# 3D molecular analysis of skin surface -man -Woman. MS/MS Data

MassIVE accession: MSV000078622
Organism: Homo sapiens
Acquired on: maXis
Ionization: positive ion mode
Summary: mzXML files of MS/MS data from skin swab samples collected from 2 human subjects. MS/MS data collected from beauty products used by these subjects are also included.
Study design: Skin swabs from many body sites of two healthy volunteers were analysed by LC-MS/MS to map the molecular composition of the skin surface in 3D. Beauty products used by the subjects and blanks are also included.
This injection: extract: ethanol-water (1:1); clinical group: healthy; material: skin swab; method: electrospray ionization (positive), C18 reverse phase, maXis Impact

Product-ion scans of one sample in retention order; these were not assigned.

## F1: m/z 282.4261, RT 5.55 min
110.0905:67; 129.0697:57; 141.0893:57; 143.0482:58; 195.1705:100; 215.0926:44; 215.1919:65; 221.1548:54; 225.2151:44; 240.9078:65; 264.2671:53; 279.1059:50; 280.1073:46

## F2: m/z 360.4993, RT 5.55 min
96.9410:16; 183.1344:55; 185.0592:80; 191.0426:56; 222.9158:29; 227.0462:66; 246.7549:39; 249.2145:43; 255.2286:100; 256.2300:50; 265.0958:40; 272.9902:56; 280.9471:43; 300.9890:47; 303.9788:39; 315.0115:50; 321.3145:69; 344.2506:53

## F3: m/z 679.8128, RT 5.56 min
270.2325:63; 279.7678:56; 337.1042:89; 363.2901:56; 369.2561:68; 379.2106:63; 411.2967:58; 419.2356:56; 478.3196:65; 512.9046:73; 589.2936:63; 604.1125:63; 608.8557:79; 653.6860:100; 658.8647:70; 664.7101:86; 674.0637:89; 677.3574:84

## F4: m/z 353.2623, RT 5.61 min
123.1137:46; 144.1377:56; 233.1821:40; 311.1037:34; 311.1318:100; 311.3318:16; 313.1495:46; 316.1884:28; 322.1566:35; 333.1301:30; 351.1251:40; 351.1811:41; 351.2086:80; 351.2834:33; 351.3340:39

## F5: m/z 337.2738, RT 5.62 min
103.0847:78; 109.0762:76; 113.9865:90; 142.9435:57; 235.7536:79; 241.0283:65; 255.2977:100; 255.9562:88; 265.9648:62; 271.0901:74; 274.1717:62; 287.2486:60; 293.1837:60; 299.1726:65; 304.8051:59; 305.1073:72; 329.3570:60; 335.2144:71

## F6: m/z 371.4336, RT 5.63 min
93.0723:7; 123.1138:6; 153.9252:8; 188.9582:8; 227.0912:7; 241.7950:6; 255.2295:100; 258.2820:7; 285.2725:8; 297.1490:8; 312.1224:7; 326.1655:6; 327.2516:7; 343.2399:6; 356.3044:6; 369.1616:6; 369.2915:6; 369.3451:7

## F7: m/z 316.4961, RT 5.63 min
92.0081:32; 97.0998:31; 99.0821:24; 105.0332:34; 139.1134:26; 149.0586:100; 199.0590:25; 215.1656:40; 245.2165:29; 252.1853:33; 263.2525:29; 272.2938:36; 278.2324:31; 281.2541:27; 298.3048:69; 299.3221:33; 314.1383:32; 314.2965:34

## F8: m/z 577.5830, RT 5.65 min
124.0937:12; 311.1248:100; 312.1315:11; 313.1814:13; 317.1659:12; 322.2747:11; 331.1939:12; 332.1904:11; 337.0988:16; 414.2397:14; 517.3076:12; 518.2811:11; 541.3483:11; 547.3926:14; 561.2822:13; 563.3157:10; 575.0930:10; 575.3520:20

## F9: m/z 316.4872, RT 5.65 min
97.0998:79; 108.0893:79; 135.1179:89; 137.1328:79; 149.0584:85; 155.1100:81; 165.1674:89; 171.1037:89; 176.0765:79; 187.9940:85; 225.0331:74; 241.1550:79; 270.1410:75; 273.0823:100; 296.1449:91; 296.3023:72; 311.1179:77; 314.3233:74

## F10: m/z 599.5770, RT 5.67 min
130.9779:57; 142.9383:65; 173.1346:38; 206.9998:42; 232.1263:41; 311.1328:100; 313.1112:40; 329.0323:41; 330.1449:46; 337.0970:53; 337.2732:50; 351.1815:38; 355.6739:69; 413.2160:44; 444.5350:48; 483.3024:38; 540.0809:38; 555.3213:48

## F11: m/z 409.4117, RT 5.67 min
95.0502:79; 206.1533:55; 221.9872:50; 265.1414:77; 275.1942:71; 305.1110:64; 311.1252:61; 314.7223:64; 332.0710:55; 346.1288:59; 346.1769:71; 348.1863:84; 366.1783:50; 370.1067:71; 389.1987:88; 397.6918:100; 398.7043:50; 407.2075:64

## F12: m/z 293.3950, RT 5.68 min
109.0679:18; 119.0875:11; 133.8305:22; 151.0971:17; 159.1177:19; 160.1329:100; 161.0763:28; 161.1394:20; 176.1373:14; 203.2582:15; 209.9444:14; 214.9119:14; 220.1766:14; 250.2177:11; 273.2108:15; 274.2213:15; 277.2080:14; 291.1909:14

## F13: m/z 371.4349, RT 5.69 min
102.9920:100; 133.0813:53; 142.9438:59; 187.1469:61; 189.1227:75; 227.1246:56; 240.2663:59; 255.2346:56; 255.2696:57; 268.2611:72; 282.6980:63; 299.2385:59; 301.2312:59; 311.1171:69; 328.6502:67; 329.2312:51; 342.1061:55; 369.2349:69

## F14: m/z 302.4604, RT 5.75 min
91.0662:18; 107.0826:16; 137.0587:24; 147.0263:22; 191.1836:23; 212.2376:23; 226.2115:26; 236.0969:21; 244.8935:15; 246.2311:15; 248.2490:28; 261.0436:19; 266.2774:24; 283.2810:16; 284.2948:100; 285.3039:21; 300.2899:17; 300.3263:32

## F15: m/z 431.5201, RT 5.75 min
99.0429:77; 111.0449:81; 197.1331:88; 211.1404:94; 217.1322:100; 243.1499:63; 306.1138:75; 317.2026:69; 344.2151:77; 344.6915:71; 345.2791:75; 346.1374:79; 347.2201:83; 354.2506:69; 361.1672:69; 368.6739:71; 394.1841:83; 429.2259:88

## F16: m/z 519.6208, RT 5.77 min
177.0583:94; 184.0681:89; 219.2103:67; 246.9719:72; 315.9992:81; 335.1797:78; 337.2776:83; 338.1259:70; 343.3965:59; 348.7339:91; 383.0309:74; 403.2041:70; 459.2601:69; 460.7367:87; 499.3267:70; 517.2775:91; 517.3102:100; 517.3567:70

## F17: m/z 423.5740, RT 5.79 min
107.0829:21; 109.1028:19; 133.9810:23; 136.1244:25; 139.0768:22; 145.0958:19; 151.9086:20; 195.1385:19; 199.1305:28; 281.3327:22; 282.1342:19; 308.9794:22; 320.2922:100; 321.2972:31; 353.0205:25; 369.2826:21; 403.2687:25; 405.2209:29

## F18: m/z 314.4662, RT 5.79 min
97.0985:55; 100.0736:59; 113.0968:45; 135.0078:46; 149.0603:45; 159.8901:49; 199.1109:59; 225.0196:48; 251.0571:45; 258.2774:46; 293.2027:48; 295.8628:62; 296.1435:51; 296.2945:100; 297.2956:51; 312.1245:55; 312.2584:52; 312.2863:55

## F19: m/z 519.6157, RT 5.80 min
104.1072:45; 133.0866:35; 135.0009:41; 184.0716:100; 233.1230:47; 265.1333:53; 270.9839:41; 275.1595:46; 291.1553:36; 333.1979:35; 337.2672:35; 347.1830:36; 355.2034:53; 363.0310:41; 413.3439:37; 481.7406:48; 501.2946:50; 517.8588:59

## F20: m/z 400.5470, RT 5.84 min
124.0880:60; 125.0985:62; 139.1121:52; 191.1155:43; 193.8428:75; 201.9511:43; 224.0449:70; 279.1844:74; 280.1927:43; 281.2462:100; 282.2413:45; 318.1860:48; 354.9674:62; 360.9907:49; 361.1722:48; 361.9478:48; 363.2170:47; 398.2979:53

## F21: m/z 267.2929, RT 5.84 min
117.0711:61; 148.0152:61; 177.0031:64; 195.0997:47; 209.1192:46; 229.2147:100; 233.2022:81; 265.1075:44

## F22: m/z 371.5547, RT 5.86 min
98.9287:17; 98.9762:21; 147.1044:17; 162.0159:17; 163.1500:21; 184.9094:23; 195.1335:17; 235.1391:24; 245.0692:29; 255.1253:19; 259.1966:20; 268.2664:22; 282.2770:100; 283.2867:25; 303.1878:19; 351.2107:18; 351.2517:18; 369.2530:17

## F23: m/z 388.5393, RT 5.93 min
95.0864:22; 103.9546:28; 122.0977:30; 141.0605:30; 174.0571:41; 176.2242:25; 179.1416:25; 212.2628:28; 224.8302:30; 262.7270:28; 269.2450:100; 348.1204:32; 357.1962:26; 359.2033:25; 371.1841:37; 371.9589:23; 373.2494:27; 386.3358:24

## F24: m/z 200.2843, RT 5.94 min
114.0922:78; 125.0971:80; 128.1104:78; 140.0863:100; 142.1188:91; 158.9617:71; 183.0911:76; 198.1084:60

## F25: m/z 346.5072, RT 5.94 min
136.9344:42; 220.1648:45; 269.1710:53; 282.9657:35; 283.1230:42; 289.1488:100; 290.1566:30; 298.1726:35; 303.1718:54; 303.2342:45; 305.8766:29; 307.1481:57; 307.2074:36; 307.2597:49; 326.1592:27; 328.3080:43; 329.3290:40; 344.3280:72

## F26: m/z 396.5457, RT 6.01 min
115.0401:17; 196.1422:16; 253.7369:16; 259.1087:16; 269.7693:17; 270.2827:16; 277.2752:18; 296.2933:100; 299.1396:23; 314.9778:20; 332.1305:19; 341.2173:17; 353.1248:20; 357.1453:40; 365.4305:20; 379.3188:20; 381.3159:18; 388.6985:21

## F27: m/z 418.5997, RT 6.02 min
132.1026:33; 146.1151:37; 184.9376:25; 215.0814:35; 248.0168:30; 271.3303:39; 287.2092:27; 291.1137:46; 293.1712:43; 312.3259:100; 313.3254:27; 316.0662:28; 332.9576:26; 357.3510:51; 365.7727:31; 367.2316:33; 379.2863:30; 397.1860:26

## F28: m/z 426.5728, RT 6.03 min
97.0935:54; 99.0817:81; 176.9992:78; 265.2458:51; 303.2174:94; 307.2607:54; 308.9576:52; 321.3053:30; 324.2329:68; 324.3189:56; 326.2676:38; 345.1722:43; 346.1377:51; 352.2502:59; 357.1496:73; 378.3375:57; 391.2523:56; 404.2118:100

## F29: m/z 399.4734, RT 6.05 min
161.8245:36; 203.1478:70; 218.7474:28; 282.2808:28; 296.2887:100; 297.3034:63; 302.1548:29; 308.2935:31; 319.1228:30; 337.1351:30; 343.9018:25; 356.2048:36; 357.1434:50; 358.1490:39; 361.1752:39; 383.2415:27; 386.1762:32; 392.2961:31

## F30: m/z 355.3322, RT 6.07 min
134.8660:50; 136.1561:50; 144.9057:45; 198.0308:43; 228.8045:42; 269.2504:79; 293.2059:43; 294.2084:50; 295.2844:39; 313.1804:100; 314.1959:40; 315.1796:54; 317.0545:41; 320.1407:45; 322.0696:42; 340.3509:42; 342.9879:50; 349.8612:46
